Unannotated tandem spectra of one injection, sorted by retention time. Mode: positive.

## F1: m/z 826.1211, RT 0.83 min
faint: 146.061 189.075 205.097
moderate: 623.031
intense: 188.070 622.029

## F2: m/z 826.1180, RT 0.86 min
faint: 205.098
moderate: 623.031
intense: 188.070 622.028

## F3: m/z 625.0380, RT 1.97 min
faint: 393.970 455.987 475.994 477.988 558.015
moderate: 540.005
intense: 622.029 623.032

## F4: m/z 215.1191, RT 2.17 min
faint: 92.007 117.058 119.049 120.055 129.044 133.054 133.074 134.062 156.068 160.085 170.965 175.096 187.132 188.086 206.082
moderate: 173.071
intense: 174.079 215.119

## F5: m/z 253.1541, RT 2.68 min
faint: 95.065 122.046 130.084 139.083 145.075 149.111 154.127 160.072 166.092 177.023 182.105 188.106 217.956 220.097 227.097 231.098 238.971
moderate: 93.046 225.103
intense: 121.040 139.049

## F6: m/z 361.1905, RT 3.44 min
faint: 91.055 95.085 105.033 137.093 165.056 192.088 228.103 231.098 240.076 245.911 269.161 270.163 272.998 276.995 292.039 296.116 316.241 359.156 359.198 361.195
moderate: 84.083 130.065 146.095 233.111 264.101 287.176
intense: 232.113 316.165

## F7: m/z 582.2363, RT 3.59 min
faint: 120.083 210.126
moderate: 197.117 212.136
intense: 211.133

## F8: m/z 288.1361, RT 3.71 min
faint: 107.087 123.054 130.120 136.086 137.047 143.056 148.084 157.077 158.081 159.091 159.138 162.041 174.056 179.085 204.171 211.125 214.108 217.089 229.097 237.155 241.172 243.142 245.129 260.145 272.106 273.110
moderate: 260.108
intense: 288.137

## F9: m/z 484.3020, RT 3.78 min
faint: 112.112 141.107 147.089 161.096 170.151 180.095 191.143 209.091 240.159 253.089 259.094 265.001 282.149 308.135 348.969 360.141 372.084 431.194 440.310 481.271
moderate: 110.072 120.080 147.113 156.081 183.101 438.286 439.287
intense: 484.304

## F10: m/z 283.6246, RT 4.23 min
faint: 91.056 103.051 110.076 123.097 126.039 129.066 131.080 149.013 153.059 155.036 156.127 167.022 174.055 183.103 195.939 212.139 213.145 268.155
moderate: 196.110 198.120 211.132
intense: 197.118

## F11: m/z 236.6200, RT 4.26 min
faint: 92.055 116.049 144.044 146.059 167.079 168.077 172.038 181.084 182.096 185.110 200.078
moderate: 166.074 184.107 199.073
intense: 183.102

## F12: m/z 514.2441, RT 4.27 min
faint: 210.126
moderate: 197.118 212.137
intense: 211.133

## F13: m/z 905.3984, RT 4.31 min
faint: 112.077 201.130 259.179 269.079 277.211 282.098 323.089 392.661 402.243 425.211 429.124 445.209 465.225 526.992 571.339 581.309 605.574 609.296 657.246 679.634 749.354 811.396 825.240 845.268
moderate: 136.076 582.656 903.374
intense: 905.400

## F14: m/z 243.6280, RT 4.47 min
faint: 147.045 166.072 167.081 181.087 196.109 198.122
moderate: 182.096 184.106 197.118
intense: 183.102

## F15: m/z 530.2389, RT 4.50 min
faint: 224.107 527.295
moderate: 183.102 184.087 226.116
intense: 225.112

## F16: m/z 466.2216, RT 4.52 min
faint: 137.044 139.050 182.099 255.121
moderate: 183.102 198.120
intense: 197.118

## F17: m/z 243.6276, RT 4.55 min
faint: 92.054 116.049 144.044 146.060 155.083 163.062 166.073 173.041 181.086 196.111 200.106
moderate: 99.063 172.039 182.094 184.106 198.121
intense: 183.102 197.118

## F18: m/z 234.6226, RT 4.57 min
faint: 99.067 103.053 118.063 129.069 132.057 139.025 141.961 144.045 145.064 146.062 147.048 157.064 158.055 162.124 163.119 165.066 168.089 180.078 181.087 182.101 188.098 198.117 200.104 209.109
moderate: 172.038 184.107
intense: 183.102 197.116

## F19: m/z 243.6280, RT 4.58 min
faint: 91.048 116.052 169.088 180.080 196.113 199.126 200.105
moderate: 99.064 144.044 172.040 181.087 182.094 184.105 198.120
intense: 183.103 197.118

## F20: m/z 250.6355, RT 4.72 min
faint: 163.064 182.095 196.111 199.124 212.139
moderate: 198.121 211.134
intense: 197.118

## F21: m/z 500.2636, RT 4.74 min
faint: 196.111 198.121 210.127 212.101
moderate: 211.097 212.137 500.264
intense: 197.117 211.133

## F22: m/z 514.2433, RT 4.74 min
faint: 184.086 211.134 224.106
moderate: 226.115
intense: 183.102 225.113

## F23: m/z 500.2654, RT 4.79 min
faint: 196.112 210.128 211.098 500.266
moderate: 197.118 212.137
intense: 211.134

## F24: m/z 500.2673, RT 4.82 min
faint: 196.112 210.128 500.267
moderate: 197.119 212.138
intense: 211.134

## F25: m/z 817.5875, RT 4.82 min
faint: 159.117 161.132 319.243
moderate: 337.254 356.267 374.279
intense: 355.264 373.275

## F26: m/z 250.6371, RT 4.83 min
faint: 99.059 106.071 146.061 163.062 166.076 172.042 177.084 182.097 183.099 210.126 212.139 213.116 214.120
moderate: 98.056 196.113 198.123 211.135
intense: 197.119

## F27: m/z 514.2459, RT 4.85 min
faint: 184.087 224.105
moderate: 183.103 226.115
intense: 225.114

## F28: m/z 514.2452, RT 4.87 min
faint: 185.089 224.106
moderate: 183.102 184.087 226.116
intense: 225.113

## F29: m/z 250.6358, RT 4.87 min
faint: 106.073 144.078 169.090 172.037 182.094 218.082
moderate: 196.114 198.122 211.134
intense: 197.118

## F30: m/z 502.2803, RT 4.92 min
faint: 183.105 210.129 212.100
moderate: 196.110 198.123 212.137
intense: 197.118 211.097 211.133 502.281

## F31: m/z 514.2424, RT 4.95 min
faint: 224.105
moderate: 184.087 226.116
intense: 225.113

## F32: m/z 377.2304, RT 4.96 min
faint: 120.088 131.051 145.099 152.089 157.108 161.097 167.020 173.094 174.130 175.077 192.111 203.140 227.182 233.120 244.117 279.145 308.987 321.219 332.224 338.083 341.136 343.146 359.222 372.961
moderate: 107.048 185.104
intense: 232.111 377.229

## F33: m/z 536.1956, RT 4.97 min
faint: 183.100 262.053 265.058 447.245
moderate: 197.119 264.063
intense: 263.059

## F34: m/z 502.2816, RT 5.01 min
faint: 198.121 500.264
moderate: 197.118 212.137
intense: 211.133

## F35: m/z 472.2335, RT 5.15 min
faint: 146.057 147.115 164.069 165.072 171.098 172.111 173.130 175.114 177.159 181.092 184.104 187.146 189.135 196.110 198.089 225.115 230.058 275.143 456.306
moderate: 159.119 183.104 195.100 197.116 200.099 274.140
intense: 199.098

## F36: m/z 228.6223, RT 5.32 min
faint: 128.045 131.074 135.068 143.070 146.062 146.146 147.043 153.068 156.041 159.064 163.055 165.070 168.091 175.052 180.077 200.070
moderate: 167.078 174.054 181.084 182.095 184.107 199.072
intense: 166.076 183.101

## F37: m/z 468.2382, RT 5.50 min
faint: 196.109 431.241 449.259
moderate: 183.100 198.122
intense: 197.117

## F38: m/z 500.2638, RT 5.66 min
faint: 213.107 226.122 274.143
moderate: 128.070 212.104 228.131 500.263
intense: 227.128

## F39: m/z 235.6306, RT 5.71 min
faint: 145.052 155.088 181.089 196.114 198.122
moderate: 182.095 184.106
intense: 183.102 197.118

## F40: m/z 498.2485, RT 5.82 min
faint: 184.085 184.104 224.107
moderate: 226.117
intense: 183.103 225.112

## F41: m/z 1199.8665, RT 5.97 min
faint: 413.266 417.287 434.294 808.576
moderate: 416.284 433.291 807.572
intense: 415.281

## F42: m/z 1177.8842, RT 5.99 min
faint: 339.267 376.293 785.589
moderate: 358.280 375.287
intense: 357.277

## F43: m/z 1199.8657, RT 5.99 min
faint: 126.053 200.098 359.221 429.260 792.485 1019.829 1169.363
moderate: 159.089 168.064 171.154 185.167 257.089 341.187 383.214 393.184 414.265 433.289 434.299 471.240 548.258 755.357 807.573 808.556 837.849
intense: 413.265 415.279 416.285 473.235

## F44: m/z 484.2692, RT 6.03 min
faint: 196.111 210.127 469.246
moderate: 198.121 212.137
intense: 197.117 211.133 484.269

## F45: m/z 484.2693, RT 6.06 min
faint: 196.111 210.127 469.246
moderate: 198.121 212.137
intense: 197.118 211.133 484.269

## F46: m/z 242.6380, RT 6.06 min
faint: 98.056 163.062 166.075 182.096 183.102 195.104 211.133
moderate: 196.113 198.122
intense: 197.117

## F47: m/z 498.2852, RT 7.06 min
faint: 198.121 210.128
moderate: 212.137
intense: 197.118 211.133 498.285

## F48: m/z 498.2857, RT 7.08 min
faint: 196.111 483.262
moderate: 198.121 210.127 212.137
intense: 197.118 211.134 498.285

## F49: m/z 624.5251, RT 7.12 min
faint: 475.992 477.989 558.015
moderate: 540.007
intense: 622.029

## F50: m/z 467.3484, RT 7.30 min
faint: 121.028 123.044 139.021 147.049 165.052 168.017 182.081 303.226 392.290 448.316 467.350
moderate: 136.079 167.016 295.319 312.325 313.327
intense: 294.314

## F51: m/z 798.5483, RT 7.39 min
faint: 520.505 521.505 540.522
moderate: 326.301
intense: 538.520 539.521

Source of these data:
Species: Mus musculus
Instrument: impact
Method: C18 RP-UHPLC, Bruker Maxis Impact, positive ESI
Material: caecum tissue
Extract: methanol-water (1:1)
Health: healthy
Study: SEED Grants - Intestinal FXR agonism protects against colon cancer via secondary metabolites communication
